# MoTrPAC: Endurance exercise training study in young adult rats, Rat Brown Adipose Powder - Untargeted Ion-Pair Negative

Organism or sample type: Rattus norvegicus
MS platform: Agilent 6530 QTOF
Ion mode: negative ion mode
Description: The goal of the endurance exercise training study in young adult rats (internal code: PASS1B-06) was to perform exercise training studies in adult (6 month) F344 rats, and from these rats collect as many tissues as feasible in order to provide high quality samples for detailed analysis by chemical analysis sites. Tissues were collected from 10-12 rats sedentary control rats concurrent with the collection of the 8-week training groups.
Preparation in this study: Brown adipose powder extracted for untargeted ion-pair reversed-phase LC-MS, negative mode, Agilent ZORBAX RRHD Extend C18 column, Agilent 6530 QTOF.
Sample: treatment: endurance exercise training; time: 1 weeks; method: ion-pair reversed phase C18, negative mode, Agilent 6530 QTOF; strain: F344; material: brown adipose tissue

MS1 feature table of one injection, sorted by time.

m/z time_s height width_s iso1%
360.074 510 3.2e3 7 -
670.093 510 2.9e3 11 -
464.973 510 2.7e3 11 -
1057.184 510 2.2e3 10 -
1055.200 511 1.1e4 6 -
361.075 511 1.0e4 8 -
504.045 511 8.2e3 10 -
368.038 511 7.2e3 10 17
78.960 511 7.0e3 9 -
1096.101 511 5.4e3 9 -
707.135 511 5.0e3 6 -
1070.149 511 4.4e3 7 57
885.624 511 4.2e3 7 58
737.083 511 3.8e3 10 45
899.625 511 3.2e3 7 74
62.227 511 2.9e3 4 -
62.335 511 2.8e3 4 -
1054.197 511 2.6e3 6 -
61.778 511 2.4e3 6 -
61.539 511 2.1e3 4 -
1062.665 512 7.9e3 7 22
791.087 512 7.5e3 10 28
59.960 512 6.9e3 5 -
1059.156 512 5.0e3 6 67
443.986 512 4.8e3 8 -
211.001 512 4.2e3 10 -
60.118 512 3.8e3 5 -
61.618 512 3.5e3 6 -
888.633 512 3.3e3 7 93
896.617 512 3.3e3 7 79
1098.100 512 3.2e3 7 43
672.125 512 3.2e3 6 -
63.455 512 3.1e3 6 -
663.134 512 3.0e3 7 -
60.038 512 3.0e3 5 -
61.115 512 2.9e3 4 -
59.803 512 2.9e3 5 -
61.063 512 2.9e3 5 -
63.294 512 2.8e3 5 -
666.110 512 2.8e3 6 -
60.010 512 2.7e3 4 -
80.624 512 2.5e3 4 -
80.566 512 2.4e3 4 -
89.836 512 2.3e3 4 -
91.796 512 2.3e3 3 -
1077.181 512 2.2e3 8 -
376.093 512 2.2e3 7 -
609.132 512 2.2e3 5 -
80.507 512 2.1e3 4 -
793.045 513 8.2e3 8 -
300.106 513 7.6e3 8 -
459.196 513 5.2e3 5 -
461.997 513 5.2e3 11 19
1073.154 513 4.6e3 8 104
1140.105 513 3.9e3 8 54
1081.138 513 3.3e3 9 71
146.084 513 3.1e3 5 -
88.041 513 2.9e3 6 -
316.075 513 2.4e3 7 -
956.193 513 2.1e3 6 -
429.061 514 1.0e4 10 18
325.107 514 7.8e3 6 -
96.970 514 4.2e3 7 -
813.073 514 3.8e3 11 51
1070.649 514 3.7e3 7 -
815.026 514 3.5e3 11 -
795.061 514 3.5e3 10 -
1100.114 514 3.4e3 11 -
1086.150 514 3.2e3 10 -
1162.087 514 3.0e3 6 -
1160.137 514 2.7e3 9 50
1097.104 514 2.4e3 9 -
274.023 514 2.2e3 7 -
505.050 514 2.1e3 9 -
438.127 515 6.3e3 7 -
450.041 515 5.3e3 11 19
722.194 515 5.0e3 6 29
1037.931 515 4.3e3 4 -
507.019 515 4.1e3 11 -
526.028 515 3.7e3 11 -
816.043 515 3.6e3 10 -
529.003 515 2.8e3 14 -
375.131 515 2.4e3 5 -
1169.121 516 5.0e3 11 48
731.081 516 3.5e3 11 -
530.959 516 2.1e3 13 -
535.018 516 2.0e3 15 -
516.011 517 9.9e3 17 16
885.056 517 5.2e3 10 25
879.039 517 3.1e3 10 31
1011.310 517 2.7e3 12 -
532.044 517 2.6e3 12 -
394.091 518 1.0e4 6 17
509.995 518 4.8e3 18 -
678.156 518 2.6e3 6 45
407.043 518 2.2e3 6 -
970.033 518 2.2e3 8 34
391.116 518 2.1e3 7 -
594.972 520 2.2e3 22 -
855.225 521 3.1e3 6 42
600.989 522 4.2e3 20 -
685.966 524 2.4e3 24 -
869.214 525 2.4e3 6 -
381.010 526 2.6e3 23 -
141.017 527 3.1e3 23 -
299.007 527 2.9e3 25 -
143.992 528 2.8e3 26 -
219.978 529 4.4e3 25 -
222.952 529 2.6e3 21 -
234.976 531 2.2e3 19 -
217.003 532 7.1e3 26 13
401.899 533 2.1e3 19 -
225.927 534 4.9e3 21 -
444.121 534 2.9e3 5 -
243.900 534 2.7e3 7 -
161.914 537 3.9e3 23 -
328.045 539 1.1e4 6 20
413.024 539 2.9e3 5 -
675.108 539 2.3e3 4 33
582.191 540 4.5e3 6 57
980.189 541 8.0e3 11 43
940.199 541 5.7e3 3 33
677.091 541 3.2e3 11 -
671.076 542 3.3e3 9 -
1090.754 542 2.2e3 6 82
950.196 542 2.1e3 7 -
667.065 544 6.5e3 7 40
740.086 544 3.6e3 12 38
305.070 544 3.2e3 7 40
928.214 544 2.1e3 6 93
651.094 545 2.8e3 9 -
731.101 545 2.6e3 11 33
939.202 545 2.3e3 8 -
733.053 545 2.2e3 9 -
1166.274 546 7.1e3 5 40
762.068 546 2.2e3 11 38
395.088 547 7.7e3 6 21
1188.256 547 4.2e3 5 63
734.068 547 3.5e3 12 44
773.199 547 3.4e3 5 50
1007.240 547 3.0e3 4 48
683.108 547 2.2e3 7 -
576.106 548 7.4e3 6 23
756.052 548 2.6e3 13 30
1002.173 548 2.4e3 11 -
485.102 549 7.8e3 6 19
214.987 549 3.0e3 7 -
117.019 550 1.1e4 6 -
279.010 550 3.6e3 4 -
342.005 550 2.9e3 6 -
223.979 550 2.8e3 5 -
397.037 550 2.0e3 4 -
201.997 551 3.6e3 6 -
272.994 551 3.0e3 5 -
221.005 551 2.9e3 7 -
338.066 552 4.9e3 6 -
844.161 553 5.2e3 7 32
354.062 553 2.4e3 7 -
866.141 553 2.3e3 7 44
822.180 554 1.0e4 6 28
210.029 554 9.5e3 5 -
78.960 554 8.6e3 6 -
536.068 554 7.2e3 5 30
654.081 554 6.3e3 5 -
564.063 554 4.7e3 6 -
843.131 554 4.4e3 6 -
1055.197 554 3.6e3 5 32
289.995 554 3.4e3 5 -
1033.214 554 3.3e3 5 36
163.936 554 3.2e3 6 -
528.023 554 2.9e3 5 -
96.970 554 2.3e3 6 -
1077.176 554 2.2e3 6 27
718.147 554 2.1e3 9 -
632.098 555 8.8e3 5 -
443.046 555 5.9e3 6 -
557.091 555 4.2e3 7 27
676.065 555 2.8e3 4 -
295.007 555 2.7e3 6 -
141.017 555 2.4e3 12 -
768.127 555 2.1e3 6 -
124.984 556 4.1e3 12 -
421.028 556 4.0e3 5 -
1057.194 557 2.4e3 7 -
846.158 558 7.7e3 5 37
824.178 558 5.6e3 5 31
1035.206 558 2.4e3 5 46
404.150 558 2.1e3 6 -
635.122 559 8.1e3 6 28
783.094 559 4.2e3 6 28
720.100 559 3.9e3 5 33
805.078 559 3.7e3 4 -
714.087 559 3.3e3 4 44
322.045 559 2.9e3 5 -
225.928 559 2.4e3 6 -
799.063 559 2.1e3 6 -
960.203 559 2.1e3 5 50
626.051 560 4.6e3 5 26
672.007 561 8.7e3 5 20
1179.195 561 5.7e3 4 40
689.047 561 5.3e3 5 22
756.985 561 3.3e3 5 -
1192.105 561 3.2e3 4 -
665.991 561 3.1e3 8 -
1153.083 562 7.6e3 5 37
622.069 562 4.8e3 6 -
1170.124 562 4.4e3 5 47
650.031 562 3.3e3 9 -
133.014 563 2.3e3 6 -
706.000 564 4.8e3 7 -
953.138 564 4.4e3 8 49
644.030 564 3.6e3 6 40
839.092 564 2.8e3 8 31
727.982 564 2.1e3 7 -
707.016 565 9.8e3 8 26
704.042 565 5.1e3 7 33
710.059 565 4.6e3 8 25
729.004 565 2.6e3 6 -
942.589 565 2.6e3 6 68
1010.076 565 2.2e3 5 44
876.972 565 2.1e3 9 -
726.030 566 4.1e3 7 31
975.118 566 3.6e3 9 35
882.989 566 3.2e3 9 31
791.995 566 3.1e3 9 -
798.012 567 7.0e3 9 32
1142.118 567 4.6e3 5 -
1164.100 567 2.8e3 6 52
924.266 567 2.5e3 8 43
614.130 568 2.8e3 5 45
620.015 568 2.2e3 6 -
386.034 569 6.9e3 5 -
259.019 569 3.5e3 5 -
663.086 569 2.8e3 5 36
141.017 569 2.3e3 18 -
174.041 570 3.7e3 6 -
161.914 570 3.2e3 11 -
698.123 571 4.8e3 6 32
219.978 571 3.0e3 13 -
514.325 572 6.9e3 6 29
225.927 572 3.5e3 11 -
673.053 573 8.5e3 5 24
695.035 573 4.4e3 6 27
610.058 573 4.0e3 6 20
467.092 574 3.7e3 6 -
299.006 574 2.0e3 15 -
703.064 575 5.7e3 5 -
640.069 575 5.3e3 5 22
143.992 575 2.1e3 12 -
725.048 576 3.7e3 5 30
404.150 577 4.5e3 5 19
749.190 577 2.3e3 6 43
392.115 577 2.1e3 7 -
1004.935 577 2.1e3 8 20
1177.155 578 4.0e3 5 36
834.979 578 3.9e3 7 33
576.075 578 2.8e3 7 -
743.985 578 2.7e3 8 -
828.966 578 2.5e3 9 24
919.959 578 2.4e3 8 27
927.112 578 2.1e3 8 61
1183.081 579 8.8e3 5 44
750.002 579 8.6e3 8 19
659.009 579 6.0e3 7 20
1155.085 579 5.6e3 6 42
1177.068 579 4.1e3 6 49
662.051 579 4.1e3 6 25
656.034 579 3.4e3 6 29
382.102 579 2.7e3 5 -
905.130 580 3.6e3 7 43
657.992 580 3.4e3 6 -
666.067 580 3.3e3 8 35
682.129 581 8.0e3 13 37
810.051 581 5.2e3 6 27
1001.089 582 6.3e3 5 37
1023.070 582 4.4e3 5 32
135.030 582 2.4e3 7 -
160.044 583 6.2e3 5 -
962.067 583 5.9e3 4 39
984.039 583 5.2e3 4 -
245.023 583 4.8e3 6 -
242.048 583 2.6e3 6 -
487.974 584 4.3e3 5 -
678.097 584 3.0e3 6 40
509.957 584 2.7e3 4 -
675.070 584 2.3e3 6 -
130.945 584 2.2e3 10 -
504.078 585 2.4e3 6 -
424.978 585 2.1e3 6 -
59.015 586 5.7e3 16 -
369.278 586 4.9e3 8 -
849.028 586 4.5e3 4 29
363.162 586 3.6e3 5 -
543.083 586 2.7e3 4 -
295.028 586 2.2e3 4 -
1146.070 586 2.1e3 4 -
119.036 586 2.1e3 12 -
375.227 586 2.0e3 8 -
696.145 587 9.1e3 14 29
379.072 587 4.3e3 5 19
1100.165 587 3.0e3 5 -
715.186 587 2.9e3 4 -
843.020 587 2.3e3 4 -
928.061 587 2.3e3 4 -
477.039 588 3.9e3 5 14
575.007 588 2.4e3 4 -
959.986 589 9.0e3 4 30
938.004 589 8.3e3 4 29
670.050 589 4.0e3 4 -
692.030 589 2.5e3 4 -
1079.936 589 2.4e3 4 -
194.928 590 1.0e4 5 -
904.017 591 6.2e3 5 34
760.070 591 4.0e3 5 22
800.035 591 3.2e3 5 -
424.126 591 3.0e3 5 -
926.001 591 2.6e3 5 -
1022.216 591 2.2e3 4 -
806.050 592 8.7e3 5 34
768.103 592 2.7e3 6 32
1011.180 592 2.3e3 6 46
771.078 593 1.1e4 6 29
662.103 593 1.0e4 5 22
765.061 593 5.2e3 7 -
725.098 593 4.2e3 7 26
749.097 593 3.1e3 6 44
856.057 593 2.9e3 8 21
891.028 593 2.3e3 5 49
338.989 594 6.7e3 6 -
540.055 594 5.0e3 7 31
1004.114 594 5.0e3 5 46
1026.095 594 4.4e3 5 38
1151.076 594 2.3e3 5 32
1189.120 594 2.2e3 4 43
1135.111 595 9.2e3 4 40
766.020 595 6.5e3 4 29
523.991 595 5.0e3 7 18
787.999 595 3.4e3 5 35
1089.130 595 3.4e3 5 54
1129.099 595 3.4e3 5 49
1157.094 595 3.0e3 5 54
545.975 595 2.4e3 8 -
1169.098 595 2.0e3 7 -
594.062 596 8.3e3 6 24
1043.073 596 4.3e3 5 41
441.041 596 3.9e3 7 -
679.041 596 3.5e3 7 25
530.008 596 3.5e3 7 -
969.099 596 2.9e3 6 -
897.015 597 1.0e4 5 23
617.960 597 4.7e3 9 14
918.997 597 3.0e3 6 34
702.938 597 2.4e3 7 -
526.968 597 2.2e3 10 -
339.078 598 3.5e3 5 -
780.035 598 3.4e3 5 -
353.005 599 3.8e3 6 -
376.119 599 2.4e3 6 -
191.020 600 4.4e3 8 -
405.074 601 3.0e3 6 -
298.070 601 2.9e3 6 -
280.159 601 2.8e3 58 -
805.145 602 5.5e3 7 74
609.130 602 2.7e3 12 -
1089.185 603 3.8e3 5 49
1111.168 603 2.9e3 4 36
665.157 604 4.6e3 5 -
706.121 604 4.2e3 7 39
791.097 604 2.1e3 7 47
389.079 605 4.4e3 6 -
457.603 606 2.1e3 5 47
938.194 607 5.1e3 6 35
803.839 607 3.7e3 8 40
399.100 611 9.1e3 5 17
964.230 611 3.7e3 7 51
540.074 611 2.5e3 5 22
644.147 611 2.1e3 6 -
338.989 612 3.0e3 6 -
467.182 613 5.1e3 6 22
124.984 614 5.0e3 29 -
143.992 615 2.9e3 28 -
141.017 618 3.4e3 24 -
422.088 618 2.9e3 6 -
326.193 619 3.6e3 36 -
225.927 621 4.3e3 37 -
161.914 621 2.4e3 39 -
443.252 621 2.2e3 8 -
1051.945 622 3.9e3 4 -
955.974 622 2.8e3 5 -
345.135 623 7.7e3 5 -
303.084 625 4.5e3 5 14
285.073 625 2.5e3 6 -
971.201 626 2.4e3 5 30
325.066 626 2.3e3 6 -
493.106 630 3.3e3 6 -
826.786 631 3.0e3 9 -
401.899 632 6.1e3 9 -
741.809 632 4.0e3 9 -
600.067 633 1.0e4 5 25
798.235 633 8.1e3 5 42
